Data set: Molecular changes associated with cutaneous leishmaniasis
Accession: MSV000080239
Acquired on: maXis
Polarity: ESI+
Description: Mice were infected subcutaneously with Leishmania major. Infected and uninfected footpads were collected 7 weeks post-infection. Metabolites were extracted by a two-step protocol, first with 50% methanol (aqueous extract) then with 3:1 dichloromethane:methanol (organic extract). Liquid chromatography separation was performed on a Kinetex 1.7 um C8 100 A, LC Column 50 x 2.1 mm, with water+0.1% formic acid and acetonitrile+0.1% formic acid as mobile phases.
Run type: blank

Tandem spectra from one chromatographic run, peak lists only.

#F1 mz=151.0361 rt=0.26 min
82.0144   27.2
84.9600   7.9
86.9926   50.1
87.9956   6.4
96.0694   11.1
96.9894   17.6
99.0038   6.2
100.0245   6.0
102.0103   6.0
104.9078   6.4
105.0029   100.0
106.0040   7.9
108.0191   9.0
108.9937   6.2
110.0071   32.5
110.9759   18.2
118.0381   36.8
122.0229   12.6
123.0124   17.8
123.0292   6.9
124.9955   17.8
126.9398   7.1
128.0184   46.0
128.9856   21.4
133.9881   8.1
144.9491   7.9
146.0282   18.6
146.9960   13.9

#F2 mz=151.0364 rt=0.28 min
82.0139   70.0
85.9621   9.4
86.9929   100.0
87.9945   13.4
88.9891   12.3
96.9880   15.0
97.9882   11.2
98.9432   8.7
99.0031   12.8
100.0233   16.1
105.0039   81.2
105.9639   13.0
110.0092   37.6
110.9774   21.9
111.0114   13.9
118.0370   28.4
118.9940   10.5
123.0138   47.9
124.0146   14.3
124.9955   15.7
126.9971   13.6
128.0206   36.0
128.9859   17.7
129.0220   10.7
140.9742   9.8
144.9512   9.8
146.0303   20.8
147.0016   16.3

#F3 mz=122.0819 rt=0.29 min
78.0345   36.0
80.0515   46.6
80.9935   39.7
81.0534   49.1
81.8695   11.2
84.9580   24.8
85.8962   9.9
96.0445   100.0
98.0130   25.5
98.9419   15.5
104.0744   36.0
105.0461   18.0
106.0283   19.3
122.0814   39.1

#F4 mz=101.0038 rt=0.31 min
77.9890   41.5
78.9953   13.1
86.0045   82.6
86.9943   48.7
87.0480   5.5
87.9994   25.9
91.0166   33.9
95.0089   100.0
96.0066   20.3

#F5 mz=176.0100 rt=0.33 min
76.9987   21.2
84.9595   3.0
86.0044   59.4
86.9990   3.1
95.0095   100.0
96.0068   4.4
97.9954   4.1
104.0153   18.9
107.0010   9.9
116.0063   42.5
117.0062   3.6
118.0004   3.5
125.0115   20.4
126.0103   3.6
146.0082   6.2

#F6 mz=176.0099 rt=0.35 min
76.9986   22.4
84.9604   5.8
86.0039   60.3
95.0097   100.0
104.0145   23.2
107.0019   10.9
116.0056   49.8
117.0046   4.3
118.0005   3.9
125.0115   16.7
137.0023   3.3
146.0079   6.1

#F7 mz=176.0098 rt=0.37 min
76.9999   15.7
84.9610   5.9
86.0048   64.6
86.1063   3.5
87.0033   7.3
95.0087   100.0
96.0072   8.6
104.0145   22.0
107.9990   3.5
108.9969   7.3
109.9878   3.6
116.0059   29.4
119.0493   3.0
125.0117   18.9
146.0078   3.4

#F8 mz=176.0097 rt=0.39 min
76.9993   18.7
84.9601   9.5
86.0048   57.5
86.9998   3.5
87.9985   3.3
95.0095   100.0
96.0044   10.8
98.0648   3.9
104.0153   21.4
107.0001   7.8
108.1448   3.3
109.9873   4.8
116.0040   10.9
116.9700   4.3
117.0060   9.5
118.0013   4.8
125.0104   15.4
128.9878   3.7

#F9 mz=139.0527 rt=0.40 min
76.9966   3.3
79.0214   100.0
90.9563   4.3
93.0454   38.5
95.0084   10.1
95.0638   3.3
104.0151   4.2
108.0159   3.1
121.0411   44.0
121.0680   3.3

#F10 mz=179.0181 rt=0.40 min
79.0209   9.8
79.9935   10.6
83.0854   4.0
84.9597   37.9
85.9617   6.6
86.0053   16.6
87.9993   22.8
90.9481   6.4
91.0529   12.8
98.0268   11.3
100.8943   11.5
100.9407   10.2
101.0044   100.0
104.0151   16.2
106.0140   4.9
109.9930   8.1
116.0068   7.4
117.9980   8.7
119.0514   9.4
125.0020   7.9
135.0990   9.4
139.9542   5.7
152.9706   12.5
154.9805   6.8
157.9730   10.4
161.1076   5.5
161.1241   6.0

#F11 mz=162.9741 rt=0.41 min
78.9976   3.7
79.0209   37.8
82.0617   3.3
84.0447   3.4
84.9599   100.0
85.0328   7.3
85.0589   34.6
86.0583   3.9
92.0045   5.4
102.9728   9.6
103.0430   4.8
104.0116   3.7
106.0684   4.7
118.9507   7.0
120.9798   11.9
121.0940   6.2
122.0971   5.0
125.9994   6.2
126.0545   5.3

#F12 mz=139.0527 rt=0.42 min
79.0217   100.0
80.0210   3.7
93.0449   23.2
95.0092   7.1
98.9880   3.0
99.0050   3.5
104.0094   5.4
121.0399   47.8
126.0089   4.0
139.0529   4.6

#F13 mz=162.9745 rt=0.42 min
79.0209   24.3
84.0469   12.6
84.9597   100.0
85.0298   5.7
85.0612   20.9
87.9847   5.8
88.9359   7.1
99.0661   7.9
102.0908   5.7
102.9725   10.4
118.9458   11.2
118.9998   5.0
119.0309   4.7
121.0870   4.9
121.9679   4.1
131.9296   3.7
144.1010   6.2
162.9751   6.3

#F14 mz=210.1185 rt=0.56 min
80.0203   8.3
82.9993   4.8
86.0722   11.7
86.0975   100.0
108.0742   11.1
114.0691   9.5
122.9841   6.7
125.0093   12.1
132.1005   17.8
133.1109   7.9
134.9203   8.6
149.0256   9.8
153.8937   9.8
159.0085   10.8
160.9458   7.9
168.9656   8.6
170.9121   14.6
184.9153   7.3
188.9236   7.6
196.9595   13.0
202.9764   9.2

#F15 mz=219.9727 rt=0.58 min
74.9345   11.0
79.0220   44.8
88.0792   11.0
90.9495   8.4
103.9577   11.0
112.0826   10.6
119.9474   8.4
121.0667   12.6
128.9055   9.4
130.0665   16.1
133.9121   10.6
134.9551   100.0
138.9543   13.5
140.0199   11.3
143.9807   16.5
148.9762   8.7
150.9508   13.2
152.9685   31.6
154.9478   9.7
159.0011   11.9
168.9599   18.7
169.0375   9.0
170.9557   12.9
172.9571   11.3
182.9268   10.0
197.9588   10.0
202.1191   12.9
215.0107   11.3

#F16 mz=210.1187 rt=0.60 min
79.0164   4.6
84.9604   11.0
86.0978   100.0
87.0998   17.1
90.9487   8.4
95.0491   6.8
115.0819   7.2
115.9838   14.8
117.0709   7.2
118.9249   7.6
128.9841   8.4
129.0191   14.8
132.1052   38.0
132.9642   14.5
133.0345   10.3
140.9694   11.0
180.9882   7.6
193.0623   11.0
195.0496   10.3
195.0753   8.7

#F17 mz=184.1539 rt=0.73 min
74.9514   29.6
76.9515   11.5
79.0218   73.8
79.0525   9.0
81.0178   21.2
84.9647   17.1
90.9465   48.3
92.8997   10.9
97.9693   98.7
98.9714   18.7
108.9570   8.7
113.9639   100.0
114.9718   14.0
115.9812   30.2
118.9428   62.0
119.9792   9.7
123.0567   11.5
123.9917   11.2
128.9393   16.8
131.9744   38.0
137.9728   10.0
141.9579   11.8
143.9861   10.0
150.9515   12.5
153.9296   13.7
154.9640   18.7
159.9329   11.2
176.9807   11.5

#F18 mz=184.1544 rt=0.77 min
74.9528   14.3
78.0142   6.6
79.0202   31.0
84.9589   19.2
88.9692   11.3
90.9464   20.7
96.0856   9.2
97.9695   100.0
99.9504   7.9
103.9496   9.5
104.9518   12.5
113.9644   31.0
115.9761   10.0
116.9740   15.3
117.9446   10.2
118.9441   29.9
123.0518   7.4
123.0820   8.2
123.9872   8.4
125.9692   8.7
131.9751   20.7
134.9759   6.9
136.9535   7.9
139.0601   8.2
139.9232   7.4
141.9600   11.8
154.9100   8.2
154.9644   18.9

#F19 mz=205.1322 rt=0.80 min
82.0611   12.3
84.9610   100.0
86.9944   7.9
88.9363   5.8
108.9580   8.9
112.8676   5.8
115.0548   15.1
118.9404   11.0
125.9621   9.6
128.9859   8.2
131.9780   9.9
135.9410   7.5
147.9550   15.4
158.9613   11.3
158.9969   8.9
180.9924   11.0
185.9229   7.9

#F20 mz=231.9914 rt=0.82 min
90.9483   100.0
98.9905   19.3
100.9416   34.2
100.9685   69.8
118.0829   16.3
118.9447   98.5
118.9784   35.2
126.9985   22.3
128.9507   29.2
131.9791   17.8
133.9687   32.7
134.1089   17.3
135.9468   18.3
136.9525   72.8
137.9551   18.8
140.0011   16.3
144.9591   94.5
146.9561   18.3
149.9636   21.8
159.0667   35.2
161.9659   48.5
162.9715   28.7
170.9121   18.3
175.1004   16.3
184.9635   17.8
186.9700   21.8
192.9703   27.2
207.9617   16.8

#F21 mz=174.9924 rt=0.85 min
76.9959   37.8
84.9606   100.0
86.0068   53.3
88.9486   11.6
95.0091   86.2
96.0419   12.4
97.9959   14.2
100.9973   6.2
102.9711   18.7
104.0153   22.7
106.9241   16.0
112.9913   9.8
115.0357   17.8
116.0075   52.0
122.0187   18.2
125.0100   37.3
125.1518   4.9
130.0399   13.3
130.0679   16.9
144.9529   16.4

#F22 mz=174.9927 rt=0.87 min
84.9596   50.1
86.0041   39.5
89.9408   11.3
90.9489   11.0
92.9014   8.4
95.0110   100.0
102.9701   11.7
104.0130   22.7
105.0047   9.7
105.9520   5.5
106.9585   10.4
115.9395   13.9
116.0051   26.2
118.0002   15.5
118.9923   12.0
119.9369   12.3
122.0163   3.6
125.0100   15.2
130.9625   9.1
133.0096   9.4
135.0054   24.0
142.0683   12.6
151.9419   8.4
153.0133   8.1
155.9723   8.7

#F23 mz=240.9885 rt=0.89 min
81.0666   6.9
84.9613   100.0
90.9504   16.3
108.9585   14.1
112.9882   8.6
113.9689   6.5
116.0065   8.1
116.9689   5.7
117.9161   7.2
118.9461   7.2
120.0831   5.7
120.9806   16.3
126.9610   7.9
128.9935   9.1
144.0002   8.4
162.9755   20.8
164.9733   8.9
169.0027   8.1
170.9116   5.5
175.9814   10.8
180.9189   5.7
180.9890   14.6
187.9323   9.8
188.9267   5.0
199.9959   6.2
230.9328   6.5
234.9951   6.7

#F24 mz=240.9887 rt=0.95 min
78.0071   4.6
84.0433   9.2
84.9601   100.0
84.9825   3.1
85.9613   16.6
88.9680   8.7
102.9741   6.4
120.9770   3.8
123.1162   7.7
126.9384   6.6
128.9336   5.4
152.9678   6.1
152.9876   6.4
162.0962   7.7
162.9648   13.5
170.9126   6.4
174.9944   8.4
185.0703   7.4
186.9346   6.4
186.9514   9.7
189.8198   5.9
198.9288   7.1
203.9401   5.6
214.9404   6.4
216.9789   9.2

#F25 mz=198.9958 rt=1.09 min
77.0088   9.2
79.0234   26.9
80.0494   50.4
90.9462   20.0
98.0584   9.6
102.9686   4.2
116.9857   10.4
122.0388   12.3
122.0571   12.3
123.0548   100.0
124.9906   6.9
146.9635   12.3
152.0383   10.8
154.9646   9.2
161.9878   9.6
163.0888   15.0
190.9903   12.3

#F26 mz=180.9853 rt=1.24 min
84.9252   12.8
84.9593   100.0
88.9508   9.4
93.0665   16.2
94.0670   9.8
95.9721   10.1
97.9700   35.4
98.9714   11.1
101.0010   13.5
104.0154   10.8
107.0103   14.1
108.9564   9.4
113.9640   15.1
114.1056   8.4
115.9776   16.2
116.9669   20.2
118.9437   17.5
120.0810   31.0
120.9799   19.2
123.0980   18.9
131.9774   25.6
134.9614   20.5
134.9783   10.1
136.9536   10.8
147.1156   11.1
150.9343   11.1
152.9886   10.8
153.0153   10.4

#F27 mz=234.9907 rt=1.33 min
84.9609   27.0
90.9486   100.0
92.9526   14.6
100.9472   33.6
102.9608   19.0
105.9586   17.3
108.0699   22.1
115.9555   28.3
115.9668   26.1
116.9650   85.8
116.9957   15.0
120.9548   24.8
128.9857   25.7
132.9558   37.2
132.9799   16.8
133.9655   31.0
134.9752   71.2
146.9794   15.5
149.9918   20.8
151.9788   28.8
162.9655   21.7
163.9730   28.8
164.9837   17.7
166.9719   15.5
179.9713   19.9
188.9239   16.8
196.9261   15.0
217.1092   16.4

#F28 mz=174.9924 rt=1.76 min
78.9963   7.8
84.9607   100.0
90.9510   11.6
92.9032   5.8
98.9751   8.1
99.0041   6.6
100.9876   7.5
102.9696   7.5
102.9956   6.1
111.0795   9.5
125.0163   9.5
128.9873   11.6
130.0748   7.2
138.9911   9.8
143.0772   8.7
165.0069   9.2
174.9940   8.4

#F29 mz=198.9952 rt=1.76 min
83.0865   16.4
84.9589   9.6
88.9534   15.7
105.0721   21.1
107.0570   4.6
112.9796   7.5
116.9655   10.0
120.9972   13.6
122.9894   13.2
123.0562   100.0
124.9652   9.3
125.9624   12.1
128.9873   15.7
130.9415   15.4
131.0035   8.6
131.9742   11.8
139.0559   13.6
176.9881   16.1

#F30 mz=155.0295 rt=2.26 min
79.0224   100.0
81.0278   11.3
86.9665   7.9
92.0116   9.6
93.0214   12.7
100.9424   21.7
110.9764   38.8
128.9839   25.8
137.0341   14.1
137.0665   9.6

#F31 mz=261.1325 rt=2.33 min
84.0456   6.7
84.0802   8.1
85.0834   6.7
86.0302   9.5
88.9685   8.4
102.9716   10.6
105.9566   7.3
132.0634   10.1
132.0848   9.5
136.9370   10.6
137.0269   15.4
137.9215   7.8
138.0814   7.8
138.9509   10.1
143.0871   10.6
147.9819   8.9
154.0470   8.7
183.0987   6.1
200.1236   10.9
200.2049   10.1
216.8604   7.5
261.1349   100.0

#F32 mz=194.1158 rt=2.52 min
81.0709   15.8
97.9686   18.5
101.0600   17.4
104.0564   15.8
105.0489   15.8
107.0673   52.7
108.0790   45.7
109.0847   46.2
111.0608   19.0
120.0842   14.1
122.0214   22.3
135.0457   43.0
135.0622   39.2
136.0635   14.7
136.0828   17.9
148.0770   15.2
150.0888   100.0
151.0922   17.9
164.8484   15.2
165.0144   28.3
175.0269   20.7
175.0906   15.8
175.1132   16.8
180.0369   34.2
182.0834   24.5
183.0885   17.9
185.0789   19.6
192.1025   62.5

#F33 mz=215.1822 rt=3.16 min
79.0227   100.0
79.0608   10.4
81.0704   53.8
83.0826   13.6
86.0616   14.3
93.0384   11.6
93.0668   12.4
94.8922   10.0
95.0475   21.1
95.0861   63.8
96.0891   15.1
97.0333   9.2
101.0409   13.6
102.0452   13.2
105.0450   9.6
121.1013   13.9
127.1010   14.3
129.0721   13.9
131.9307   9.6
133.1009   13.6
137.1309   13.9
155.1245   12.7
160.1138   14.3
162.1247   10.8
173.1405   22.7
179.1494   14.7
191.1478   15.1
198.1510   13.2

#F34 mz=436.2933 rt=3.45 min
125.0723   7.5
126.0537   4.8
191.1183   4.0
208.1445   7.9
209.1302   12.3
218.1293   8.5
260.1489   3.0
275.1736   11.9
292.2044   18.7
293.1862   8.6
302.1850   17.1
376.2604   100.0
377.2641   25.0
378.2681   3.5
394.2695   3.2

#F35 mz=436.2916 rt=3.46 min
81.0730   4.9
125.0723   6.3
208.1484   10.5
209.1286   22.4
218.1311   8.4
260.1508   3.8
275.1778   6.9
292.2033   10.8
293.1889   6.5
302.1877   18.9
303.1903   4.0
376.2621   100.0
377.2643   16.2
394.2738   5.0

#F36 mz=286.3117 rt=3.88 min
79.0548   6.1
81.0678   12.0
91.9302   3.6
93.9509   6.7
95.0153   6.3
106.9660   4.6
107.0472   6.3
109.0277   5.5
114.0652   6.3
116.0188   5.1
119.0877   5.1
120.9416   5.1
124.0640   4.0
130.9976   6.3
166.1042   8.4
187.0351   6.1
192.8730   4.6
210.8817   6.1
284.2671   4.8
284.3316   100.0
286.3075   38.8

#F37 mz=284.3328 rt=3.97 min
78.0095   6.5
79.0560   14.2
81.0630   6.7
91.0545   5.3
92.9470   7.3
121.9504   5.1
126.9697   3.1
127.0359   7.4
149.0249   6.7
157.9871   4.5
181.0692   6.2
213.1482   2.4
231.9012   5.8
265.1713   4.9
266.1112   8.2
284.3327   100.0

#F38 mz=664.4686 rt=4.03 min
89.0598   100.0
91.0555   19.9
93.0696   14.2
95.0852   15.4
96.0934   14.0
117.0752   37.1
118.0776   25.8
121.0660   80.4
123.1209   22.0
129.0737   13.4
133.0875   37.4
147.0828   19.0
150.0705   15.4
160.0719   13.4
165.0942   23.1
170.0935   13.1
171.1511   19.6
177.1142   19.3
181.1654   14.8
184.0728   36.5
185.0805   16.6
233.1881   91.7
277.2168   81.0
278.2187   28.5
349.1872   15.4
403.4919   18.7
661.4714   13.6
664.4620   55.5

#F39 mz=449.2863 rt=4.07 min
79.0509   4.1
80.0519   4.1
82.0655   3.3
83.0908   6.0
93.0345   4.5
111.0418   3.8
114.0663   11.0
127.0414   9.0
149.9458   3.3
156.1106   4.3
157.1041   4.0
160.0897   4.0
169.1376   3.4
177.1129   4.5
182.0713   4.1
183.0900   4.5
184.0751   5.7
191.0936   4.7
210.1516   3.0
216.0947   3.6
223.0197   3.8
286.2469   4.4
325.0482   4.0
326.0176   6.2
352.9224   3.1
386.9537   4.4
389.2348   2.9
449.2884   100.0
